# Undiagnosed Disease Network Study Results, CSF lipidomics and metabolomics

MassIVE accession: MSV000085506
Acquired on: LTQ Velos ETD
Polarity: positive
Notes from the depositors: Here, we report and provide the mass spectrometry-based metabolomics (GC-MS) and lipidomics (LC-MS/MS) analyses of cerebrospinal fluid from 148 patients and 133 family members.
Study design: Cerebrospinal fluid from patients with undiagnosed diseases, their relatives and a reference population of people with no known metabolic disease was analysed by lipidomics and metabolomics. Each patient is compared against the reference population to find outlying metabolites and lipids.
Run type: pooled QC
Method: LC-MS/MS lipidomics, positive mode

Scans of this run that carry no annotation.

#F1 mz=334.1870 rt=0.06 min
{99.1067;170 / 101.0290;270 / 109.1496;208 / 111.0670;144 / 113.1395;212 / 115.1447;220 / 123.1190;173 / 125.1092;51 / 127.1410;41 / 131.1052;103 / 139.1361;106 / 141.1298;119 / 149.0952;187 / 155.1441;74 / 157.1278;148 / 167.0525;138 / 169.1609;238 / 171.0511;295 / 173.0341;63 / 187.0907;68 / 229.1422;54 / 257.1998;74 / 267.2325;103 / 271.0706;117 / 275.1100;51 / 299.2178;188 / 316.0942;316 / 317.1204;999}

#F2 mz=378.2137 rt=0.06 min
{95.0276;463 / 97.0651;852 / 99.0435;999 / 128.9548;595 / 168.9624;469 / 171.1978;447 / 188.2160;427 / 349.1509;462 / 353.3940;463 / 360.1114;913 / 360.1892;449}

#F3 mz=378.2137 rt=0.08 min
{97.1222;203 / 99.0678;328 / 113.0607;84 / 115.0538;226 / 123.1180;197 / 137.1058;136 / 139.1168;83 / 141.0636;114 / 142.1239;92 / 155.1618;80 / 157.1388;119 / 242.9775;77 / 248.1928;218 / 288.2764;69 / 291.1607;63 / 292.9631;220 / 301.2048;130 / 315.3328;164 / 318.1140;91 / 320.2586;78 / 332.2166;120 / 333.2188;98 / 334.2826;118 / 342.1350;108 / 343.1711;250 / 348.0566;113 / 360.1486;999 / 361.0835;790}

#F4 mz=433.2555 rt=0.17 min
{213.1617;72 / 223.1210;110 / 225.1506;67 / 269.9601;66 / 271.2000;96 / 275.1250;93 / 289.1663;86 / 301.1288;82 / 302.9958;70 / 313.1028;104 / 315.0951;72 / 318.9916;63 / 321.0436;336 / 323.0215;208 / 329.3476;59 / 333.1206;84 / 335.2111;77 / 345.1578;185 / 359.2344;72 / 372.4140;72 / 373.1260;143 / 375.0710;136 / 389.2643;71 / 397.0146;78 / 398.2624;152 / 415.2593;851 / 416.2574;999 / 427.4378;66}

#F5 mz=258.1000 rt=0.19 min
{180.9184;24 / 193.2154;34 / 199.1274;43 / 200.2210;51 / 213.1785;80 / 223.1828;137 / 230.1039;37 / 239.0594;22 / 240.2003;211 / 241.1021;999 / 241.8598;29}

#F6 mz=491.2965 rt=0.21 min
{164.9855;93 / 210.1986;84 / 229.0638;84 / 269.2126;116 / 295.2661;116 / 300.9926;86 / 371.2697;182 / 375.1868;106 / 385.1575;88 / 387.3664;96 / 389.1475;91 / 393.1552;131 / 403.2471;218 / 405.3654;140 / 406.1362;156 / 406.8951;167 / 416.2516;178 / 431.1966;453 / 433.1689;427 / 435.1484;142 / 443.1104;96 / 447.2833;220 / 448.1345;105 / 449.1638;87 / 455.1085;118 / 456.3248;236 / 473.1355;999 / 474.2381;628}

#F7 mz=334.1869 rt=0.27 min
{95.1164;60 / 97.0293;319 / 99.0374;195 / 109.0370;264 / 111.0916;105 / 113.1245;217 / 115.1327;305 / 123.1538;178 / 125.1088;103 / 131.0727;125 / 139.1556;84 / 141.1378;86 / 149.1306;258 / 155.1559;63 / 157.0873;138 / 167.1059;187 / 169.1346;258 / 171.0794;253 / 172.9722;52 / 186.9490;73 / 204.1637;137 / 243.2117;56 / 257.2315;177 / 267.2010;50 / 271.1700;108 / 299.0030;295 / 316.3015;250 / 317.2156;999}

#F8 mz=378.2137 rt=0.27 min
{97.0648;962 / 99.0442;999 / 101.0596;798 / 113.0590;695 / 115.0759;757 / 122.9467;406 / 123.0804;733 / 131.0703;448 / 141.0918;730 / 163.9830;413 / 202.0144;378 / 214.2653;410 / 240.1785;406 / 245.8483;489 / 332.1409;451 / 344.3828;437 / 358.0786;443 / 360.1119;704 / 360.2685;728}

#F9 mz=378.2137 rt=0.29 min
{113.0888;199 / 115.1482;250 / 123.1019;208 / 124.9556;182 / 137.1358;90 / 139.1070;112 / 141.1546;108 / 155.1350;99 / 157.1805;169 / 171.1953;72 / 181.2254;71 / 185.2219;84 / 215.2414;79 / 291.2838;71 / 293.0618;156 / 297.0384;140 / 315.2185;84 / 317.0261;76 / 318.2630;166 / 329.2586;108 / 332.0100;67 / 334.2263;126 / 335.3014;67 / 337.2959;102 / 343.2420;227 / 359.2726;70 / 360.2555;744 / 361.1672;999}

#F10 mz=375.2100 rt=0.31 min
{123.0404;95 / 177.1752;76 / 183.1326;75 / 188.9960;157 / 205.1301;85 / 213.1863;72 / 216.9868;87 / 228.9176;72 / 255.1176;75 / 257.0605;94 / 263.1091;69 / 287.1616;112 / 291.0539;77 / 313.0708;70 / 315.1666;355 / 316.1284;93 / 317.2433;145 / 319.0824;418 / 326.9409;119 / 329.1776;76 / 330.1384;94 / 331.1402;191 / 333.2378;99 / 339.1667;346 / 340.2253;154 / 348.8242;80 / 357.1877;999 / 358.1704;715}

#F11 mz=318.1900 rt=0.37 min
{97.0331;174 / 99.0817;148 / 101.1000;49 / 113.1215;68 / 115.1355;65 / 121.1320;21 / 123.0365;48 / 125.0815;82 / 127.0205;44 / 137.0345;32 / 141.1771;35 / 143.0634;60 / 157.1052;395 / 165.0934;35 / 169.1168;139 / 183.0756;40 / 203.1119;64 / 205.1365;20 / 241.2559;35 / 242.9547;86 / 255.0054;43 / 273.2649;36 / 283.1838;111 / 300.2781;112 / 301.1559;999}

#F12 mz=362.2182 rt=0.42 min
{97.0717;86 / 99.1138;157 / 111.0964;38 / 115.0673;66 / 123.0654;67 / 139.0730;29 / 152.9616;28 / 157.1003;120 / 169.1207;40 / 201.0376;33 / 215.0257;68 / 217.1673;29 / 271.2224;47 / 275.1933;53 / 277.0014;31 / 281.0784;27 / 285.1508;59 / 299.1137;77 / 302.0884;95 / 302.9926;92 / 305.0746;40 / 317.1779;32 / 319.0666;53 / 320.3745;45 / 327.2443;181 / 334.3480;34 / 344.0896;171 / 345.2284;999}

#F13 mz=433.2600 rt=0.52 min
{99.1259;98 / 123.1636;85 / 137.1328;74 / 141.0695;98 / 211.0837;92 / 275.2286;116 / 289.1960;75 / 313.1104;103 / 319.0579;84 / 320.8231;349 / 322.8850;244 / 343.1172;76 / 345.1594;298 / 351.1408;99 / 359.0888;111 / 371.0966;166 / 373.0652;312 / 373.9502;98 / 375.0895;255 / 382.2277;93 / 387.2213;68 / 388.1197;98 / 389.2310;226 / 397.1342;223 / 398.1225;106 / 407.0505;79 / 415.2693;999 / 416.3099;884}

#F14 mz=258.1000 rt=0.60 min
{107.9322;25 / 116.0901;20 / 169.1356;15 / 186.2297;23 / 195.2220;21 / 212.2567;21 / 213.1693;20 / 216.1985;17 / 216.9796;26 / 222.1698;61 / 223.1239;71 / 240.1910;176 / 241.1299;699 / 258.0988;999}

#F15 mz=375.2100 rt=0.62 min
{123.1210;83 / 137.1256;70 / 163.0541;85 / 177.1944;66 / 189.1692;63 / 203.0605;77 / 223.2669;58 / 228.9387;56 / 231.1937;69 / 263.1630;107 / 271.0152;158 / 276.9273;58 / 286.9539;213 / 291.0690;168 / 293.1563;66 / 298.0818;59 / 312.1371;61 / 313.1878;78 / 315.2750;176 / 317.1799;89 / 319.1278;452 / 329.2392;116 / 331.2128;147 / 333.1556;60 / 339.1809;109 / 340.1795;98 / 357.1470;999 / 358.1290;682}

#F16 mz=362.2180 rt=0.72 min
{95.1036;42 / 97.1055;86 / 99.0341;154 / 109.1122;35 / 111.0356;59 / 113.0878;105 / 115.0422;81 / 123.0642;92 / 135.1125;29 / 157.1642;152 / 169.0714;34 / 215.2133;74 / 232.1319;61 / 271.1229;56 / 275.1263;41 / 276.9944;35 / 285.1672;79 / 295.1859;30 / 299.0412;111 / 301.2715;48 / 302.1534;131 / 303.1062;49 / 305.2058;49 / 317.0765;47 / 319.1257;44 / 327.1664;195 / 344.1985;214 / 345.1558;999}

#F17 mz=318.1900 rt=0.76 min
{95.0961;50 / 97.1232;163 / 99.0401;138 / 101.0820;64 / 109.0232;75 / 111.0578;25 / 113.0103;54 / 115.1265;46 / 123.0611;52 / 125.0789;37 / 127.1382;35 / 143.1009;34 / 155.0402;46 / 157.0041;329 / 165.1859;28 / 167.1367;23 / 169.1293;138 / 178.1722;26 / 183.1536;32 / 203.0269;29 / 241.2539;37 / 243.0633;97 / 255.0825;37 / 258.0412;35 / 258.9258;24 / 283.1595;100 / 300.1656;109 / 301.1160;999}

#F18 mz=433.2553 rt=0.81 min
{123.1273;63 / 141.1233;88 / 210.8317;106 / 223.0893;100 / 275.0263;145 / 285.2953;71 / 289.1650;76 / 297.1707;76 / 313.2267;122 / 320.8545;325 / 322.9415;215 / 335.0651;99 / 336.9261;59 / 343.1264;59 / 345.1191;218 / 358.9945;149 / 371.1161;112 / 373.0465;390 / 374.0685;87 / 375.0991;299 / 377.0429;66 / 387.2177;109 / 389.1038;178 / 391.0289;125 / 397.3044;197 / 401.3628;66 / 415.0832;898 / 416.1372;999}

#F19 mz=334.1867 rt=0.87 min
{97.0458;385 / 99.0265;204 / 101.0808;500 / 109.1326;245 / 110.9858;178 / 113.0561;340 / 115.0660;328 / 123.1425;176 / 125.0974;100 / 127.0756;98 / 131.1282;135 / 141.1777;116 / 149.1145;235 / 157.0411;220 / 167.1990;196 / 169.1437;311 / 171.1363;415 / 183.1178;71 / 187.1465;72 / 204.1715;102 / 243.1722;81 / 257.2288;161 / 274.0275;141 / 275.0029;104 / 299.0358;201 / 315.6560;69 / 316.3340;426 / 317.1195;999}

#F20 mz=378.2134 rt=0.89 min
{90.8611;464 / 97.0643;711 / 99.0445;999 / 115.0756;574 / 134.1612;423 / 151.0117;505 / 200.1907;433 / 352.1118;568 / 360.1132;624}

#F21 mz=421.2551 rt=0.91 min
{98.9216;613 / 123.0802;999 / 147.0790;611 / 181.1347;648 / 212.1326;738 / 221.2371;841 / 233.0756;690 / 274.2454;691 / 333.2085;835 / 333.2312;596 / 361.1691;647 / 403.1992;780}

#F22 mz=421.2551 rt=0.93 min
{137.1736;49 / 165.1089;42 / 191.0449;41 / 207.1705;41 / 249.1673;72 / 277.1767;43 / 291.1730;54 / 293.1288;98 / 297.0116;49 / 301.0997;44 / 305.1466;41 / 307.2292;87 / 315.3503;60 / 323.0505;59 / 333.1158;217 / 336.1327;55 / 343.2717;48 / 359.3092;108 / 361.0544;448 / 363.0268;181 / 375.2961;75 / 376.1102;46 / 377.1624;163 / 385.1456;54 / 386.1781;109 / 395.0449;73 / 403.1686;999 / 404.1882;175}

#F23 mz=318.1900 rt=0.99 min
{97.0992;105 / 99.0579;170 / 101.0525;54 / 109.1343;60 / 111.0138;43 / 113.1058;76 / 115.0953;65 / 127.0774;49 / 141.0399;24 / 143.1351;26 / 155.0749;31 / 157.1384;283 / 165.2056;31 / 168.9963;88 / 171.1780;34 / 183.1640;72 / 187.0796;23 / 227.2007;31 / 243.1911;100 / 255.1255;33 / 260.1956;20 / 267.2271;28 / 273.3216;59 / 283.1699;103 / 300.3048;170 / 301.1606;999}

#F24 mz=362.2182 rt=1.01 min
{99.0752;122 / 101.1060;92 / 113.0716;119 / 115.1148;36 / 123.1435;100 / 139.1306;52 / 153.1251;39 / 156.9306;127 / 181.2216;35 / 191.1313;28 / 215.1650;55 / 232.2029;53 / 271.2102;27 / 275.2032;26 / 285.0839;100 / 295.2166;37 / 299.2484;54 / 302.1938;105 / 303.0969;57 / 304.0868;45 / 305.0818;57 / 306.3136;26 / 317.1700;29 / 321.0730;28 / 327.1978;201 / 343.3442;39 / 344.1751;144 / 345.1714;999}

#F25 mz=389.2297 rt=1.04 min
{99.0859;50 / 148.9408;78 / 183.1385;57 / 197.1761;58 / 215.0318;56 / 231.2062;61 / 246.1570;53 / 257.1134;51 / 260.9558;100 / 269.1237;122 / 285.2486;111 / 291.2428;82 / 299.2880;112 / 301.1817;76 / 311.2714;55 / 327.1329;136 / 329.0146;436 / 330.3226;58 / 331.3087;98 / 333.2512;82 / 343.3197;109 / 344.3638;89 / 345.2056;142 / 347.2640;113 / 353.3129;154 / 361.3299;125 / 371.1673;831 / 372.2247;999}

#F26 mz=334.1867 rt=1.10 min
{95.0753;83 / 97.1316;376 / 99.0947;247 / 101.1097;415 / 109.1347;238 / 111.0422;165 / 113.0703;391 / 115.0792;304 / 121.0545;83 / 123.0987;140 / 125.1082;78 / 131.1032;91 / 141.1378;128 / 149.1196;281 / 155.2038;149 / 157.0757;117 / 167.1120;188 / 169.0015;260 / 171.1336;356 / 187.1905;76 / 204.1506;79 / 257.1798;145 / 267.2537;78 / 271.2471;105 / 274.1797;113 / 299.1819;173 / 316.2464;270 / 317.1662;999}

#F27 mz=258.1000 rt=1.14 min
{199.2024;47 / 212.1336;56 / 213.1549;65 / 223.2022;89 / 240.0185;245 / 241.1073;999}

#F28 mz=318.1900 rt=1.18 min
{95.1167;42 / 97.0714;101 / 99.0389;183 / 101.0997;74 / 109.0552;51 / 111.1412;22 / 113.0742;80 / 115.1210;58 / 123.0936;51 / 125.1366;39 / 127.0106;59 / 137.0177;24 / 143.1023;41 / 155.1153;48 / 157.0999;295 / 165.1359;42 / 169.0431;120 / 171.1136;36 / 203.0713;32 / 241.1421;27 / 243.1714;62 / 259.2047;23 / 265.1692;24 / 267.1787;22 / 283.1384;103 / 300.2697;147 / 301.1006;999 / 302.0436;24}

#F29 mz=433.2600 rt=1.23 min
{127.0924;84 / 141.1207;128 / 211.0883;63 / 249.2263;86 / 261.1913;61 / 275.0140;117 / 289.1315;150 / 302.9824;102 / 313.1747;167 / 318.7654;178 / 320.8662;332 / 322.8759;233 / 329.2695;78 / 333.3161;70 / 345.2235;221 / 348.8665;83 / 359.1472;73 / 371.1370;123 / 373.0920;387 / 374.0950;69 / 375.0507;230 / 387.1526;252 / 389.1303;96 / 391.4142;102 / 397.1193;156 / 398.2103;98 / 415.1889;988 / 416.1791;999}

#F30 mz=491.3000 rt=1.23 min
{123.0807;675 / 164.9212;539 / 183.9381;563 / 190.1401;642 / 197.0770;670 / 292.8070;506 / 371.1667;627 / 435.1207;999 / 451.7704;583 / 473.3943;519}

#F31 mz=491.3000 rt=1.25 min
{177.1174;57 / 283.1732;76 / 293.2155;70 / 360.9800;147 / 371.2260;114 / 373.2263;81 / 375.2559;86 / 385.2981;74 / 387.3656;67 / 389.0431;65 / 392.2632;64 / 393.0579;132 / 402.7155;68 / 403.3347;171 / 418.9149;80 / 429.3067;105 / 431.2760;453 / 432.1008;125 / 433.2161;160 / 435.1900;146 / 447.1484;149 / 454.9496;71 / 455.8782;113 / 463.2759;101 / 472.5213;118 / 473.2259;779 / 474.1920;413 / 491.3071;999}

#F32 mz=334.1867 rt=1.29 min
{97.0407;408 / 101.0465;339 / 109.0792;199 / 113.1249;338 / 123.0676;200 / 131.1172;71 / 139.1333;73 / 141.1003;149 / 143.1858;61 / 149.0214;327 / 155.1851;110 / 157.1248;188 / 165.1396;70 / 167.1362;248 / 169.1465;266 / 171.0408;291 / 173.1929;57 / 187.1928;86 / 204.2053;143 / 241.2854;59 / 243.2291;88 / 257.1465;157 / 271.2532;114 / 275.0422;79 / 288.2968;60 / 299.2051;300 / 316.1985;366 / 317.1772;999}

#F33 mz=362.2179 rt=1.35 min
{97.1338;141 / 99.0682;97 / 101.1230;43 / 111.0988;107 / 113.1238;70 / 115.0585;48 / 123.1569;55 / 139.1031;41 / 140.9652;30 / 157.1281;78 / 181.1763;31 / 227.2412;31 / 232.0634;73 / 235.1436;24 / 285.0611;68 / 299.2329;38 / 301.1796;36 / 302.1973;66 / 303.1254;43 / 304.1274;29 / 304.9409;36 / 317.1089;58 / 318.1614;38 / 319.1501;29 / 320.9402;24 / 327.1046;191 / 344.1710;168 / 345.1191;999}

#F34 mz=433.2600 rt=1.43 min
{127.0587;109 / 141.0864;85 / 191.1439;72 / 211.0868;82 / 261.0511;81 / 275.1566;138 / 289.0511;86 / 313.0414;90 / 319.0148;91 / 320.9191;311 / 322.9304;236 / 332.9666;65 / 345.0876;104 / 347.9629;78 / 348.8814;56 / 359.1861;70 / 361.1238;126 / 371.0779;104 / 373.0779;361 / 375.2234;184 / 377.1241;59 / 387.2890;66 / 389.0741;172 / 391.1624;83 / 396.9595;79 / 398.2078;108 / 415.1656;999 / 416.1816;844}

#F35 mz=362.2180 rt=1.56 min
{97.0923;126 / 99.0826;123 / 101.1243;85 / 113.1043;78 / 115.1012;57 / 123.1513;61 / 127.1087;34 / 131.1197;33 / 138.8646;30 / 141.1299;43 / 153.1786;35 / 157.1360;98 / 181.0720;34 / 215.1039;43 / 227.2328;29 / 232.1871;36 / 250.3024;42 / 271.1978;28 / 277.0555;29 / 285.1749;133 / 299.1730;78 / 300.1656;31 / 302.2931;83 / 303.0598;61 / 316.2934;27 / 327.2905;126 / 344.2466;230 / 345.1213;999}

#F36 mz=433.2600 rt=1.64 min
{123.1305;66 / 141.1175;126 / 177.2271;91 / 271.1266;101 / 275.2520;174 / 289.1575;240 / 307.2852;102 / 313.1857;137 / 320.9858;314 / 323.0356;201 / 331.2768;69 / 345.2643;327 / 356.2054;84 / 357.2707;67 / 359.2072;93 / 370.1664;82 / 371.2274;84 / 373.1748;283 / 374.1946;70 / 375.2216;500 / 377.2975;74 / 385.3630;69 / 389.0328;132 / 391.2237;79 / 397.0683;202 / 398.3081;87 / 415.1683;999 / 416.2967;761}

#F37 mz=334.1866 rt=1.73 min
{97.0544;327 / 99.0606;149 / 101.0489;472 / 109.1038;192 / 111.0872;142 / 113.0487;225 / 115.1177;211 / 121.0889;60 / 123.1185;129 / 125.1236;74 / 131.0656;119 / 139.1478;83 / 141.1361;126 / 149.1388;260 / 153.1454;64 / 155.1689;88 / 157.0271;117 / 167.0967;175 / 169.1412;206 / 171.0142;425 / 173.0928;73 / 187.1678;138 / 204.1424;150 / 257.0899;152 / 274.9488;62 / 299.2293;168 / 316.1818;296 / 317.1734;999}

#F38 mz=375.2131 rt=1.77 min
{109.1099;71 / 123.0503;66 / 213.0653;78 / 245.1030;66 / 246.9354;86 / 255.1203;70 / 261.2961;73 / 263.0490;96 / 271.1172;71 / 287.0222;135 / 290.8972;83 / 292.9814;62 / 299.3337;55 / 301.1304;110 / 312.0788;149 / 313.0847;56 / 315.0417;215 / 317.1121;340 / 319.1528;453 / 330.1260;59 / 331.0218;113 / 339.0933;188 / 340.1536;132 / 341.0875;72 / 347.1760;90 / 357.1809;999 / 358.2148;612 / 359.1721;64}

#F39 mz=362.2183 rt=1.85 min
{95.1215;44 / 97.0606;83 / 99.0637;108 / 109.0983;31 / 111.1112;33 / 113.0751;105 / 115.1474;74 / 127.0572;46 / 139.0771;31 / 141.1467;54 / 157.0747;83 / 181.1954;51 / 183.1745;35 / 219.2789;37 / 232.2340;49 / 267.1377;37 / 271.2852;46 / 285.0161;67 / 299.1520;52 / 302.1480;102 / 302.9747;64 / 305.1889;42 / 317.1824;45 / 319.1312;32 / 321.1268;35 / 327.1715;189 / 344.1790;244 / 345.1427;999}

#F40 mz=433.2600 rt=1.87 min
{85.1154;140 / 99.0327;87 / 113.1058;90 / 208.9845;84 / 275.2346;139 / 289.1458;183 / 293.0825;188 / 307.3064;109 / 313.1620;102 / 320.8554;543 / 322.9330;418 / 335.2813;118 / 345.0034;242 / 353.1022;112 / 369.1231;100 / 370.1469;167 / 370.9866;181 / 373.1951;503 / 375.0137;269 / 387.3446;114 / 389.1798;344 / 395.3026;83 / 397.1634;176 / 398.1974;278 / 398.9354;161 / 405.1484;97 / 415.2331;999 / 416.2278;835}

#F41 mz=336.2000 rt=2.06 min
{97.0847;138 / 99.1038;82 / 113.1237;121 / 115.1273;65 / 123.0476;189 / 164.1511;68 / 169.1243;113 / 185.1969;73 / 189.1997;47 / 201.1530;115 / 237.8051;43 / 245.1781;64 / 248.2346;95 / 251.0770;104 / 261.1725;85 / 273.1129;102 / 276.0816;98 / 277.1670;93 / 278.1971;135 / 279.2431;75 / 280.1894;48 / 283.1495;58 / 290.0769;50 / 293.0527;58 / 300.8723;435 / 318.1570;672 / 319.1946;999 / 336.2000;663}

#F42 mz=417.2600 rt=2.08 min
{181.1667;60 / 211.1104;64 / 225.2875;53 / 255.1740;57 / 271.2110;58 / 285.0042;72 / 297.1351;133 / 301.2082;92 / 317.0446;53 / 327.1043;74 / 329.2779;171 / 343.1403;116 / 345.1817;60 / 354.2532;90 / 355.1369;112 / 357.2073;279 / 358.1846;55 / 359.1006;134 / 361.1861;154 / 371.1960;168 / 373.1228;141 / 375.0976;57 / 381.2041;98 / 382.2401;173 / 399.1003;796 / 400.1742;999 / 400.9716;188 / 417.2635;715}

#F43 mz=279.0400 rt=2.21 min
{183.0568;482 / 197.0704;538 / 201.0627;675 / 205.1143;25 / 215.0569;863 / 228.9971;175 / 243.0004;226 / 247.0145;606 / 261.0259;999}

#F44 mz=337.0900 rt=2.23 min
{151.0833;26 / 169.1615;32 / 179.1787;24 / 193.2340;29 / 209.0311;40 / 217.0460;24 / 223.2189;37 / 239.1537;40 / 249.0528;63 / 257.0067;24 / 259.0995;34 / 261.1562;27 / 262.0776;40 / 273.1357;46 / 275.1345;36 / 277.1731;68 / 279.1290;76 / 291.2307;148 / 292.1631;28 / 293.1982;61 / 294.1114;110 / 295.2208;65 / 301.0349;157 / 302.0499;31 / 305.1590;117 / 309.1240;31 / 319.0708;999 / 320.0205;144}

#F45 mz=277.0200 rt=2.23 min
{98.9843;25 / 117.0104;36 / 147.0213;72 / 151.0161;40 / 165.0318;45 / 181.0268;185 / 195.0428;25 / 199.0374;999 / 213.0532;174 / 244.9984;967 / 259.0141;133}

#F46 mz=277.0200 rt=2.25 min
{199.0345;734 / 213.0382;111 / 244.9917;999 / 258.9966;132}

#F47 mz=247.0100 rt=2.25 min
{117.0104;64 / 135.0211;23 / 147.0213;49 / 165.0319;182 / 183.0423;999 / 229.0034;906}

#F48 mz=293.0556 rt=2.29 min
{197.0890;398 / 215.0331;999 / 243.0194;151 / 261.0271;985 / 275.0370;631}

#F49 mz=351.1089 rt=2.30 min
{137.0854;97 / 139.1120;121 / 157.0578;99 / 163.1805;184 / 171.1164;324 / 172.1617;95 / 189.1930;95 / 205.2278;92 / 210.1908;330 / 211.0687;354 / 223.1419;162 / 237.1060;116 / 244.0689;102 / 255.1416;150 / 267.2154;79 / 271.1343;115 / 278.3084;73 / 293.0361;613 / 304.3380;449 / 306.1861;114 / 307.2491;79 / 308.2325;361 / 315.3224;156 / 319.1932;254 / 319.9234;81 / 332.3818;369 / 333.3244;999 / 334.2303;267}

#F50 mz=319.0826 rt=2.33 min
{102.1118;85 / 123.0592;105 / 137.1287;142 / 144.1879;107 / 157.0849;112 / 169.0368;101 / 177.2211;165 / 183.0611;289 / 193.0285;219 / 200.1575;267 / 201.1128;134 / 203.1748;221 / 206.1333;84 / 209.1297;161 / 243.2970;267 / 259.0908;525 / 271.3298;167 / 272.2176;137 / 273.1823;88 / 276.2007;198 / 283.2155;330 / 287.2437;563 / 289.1075;147 / 291.2495;234 / 296.3508;175 / 300.2112;370 / 301.1945;999 / 302.2310;459}

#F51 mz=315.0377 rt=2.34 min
{97.1003;24 / 135.9823;231 / 187.1308;106 / 215.1739;25 / 219.0766;49 / 251.1780;39 / 255.1521;86 / 269.1631;64 / 272.1363;45 / 279.2467;29 / 282.9818;999 / 283.9560;28 / 287.1519;112 / 296.1106;238 / 297.1286;406 / 298.1680;134}
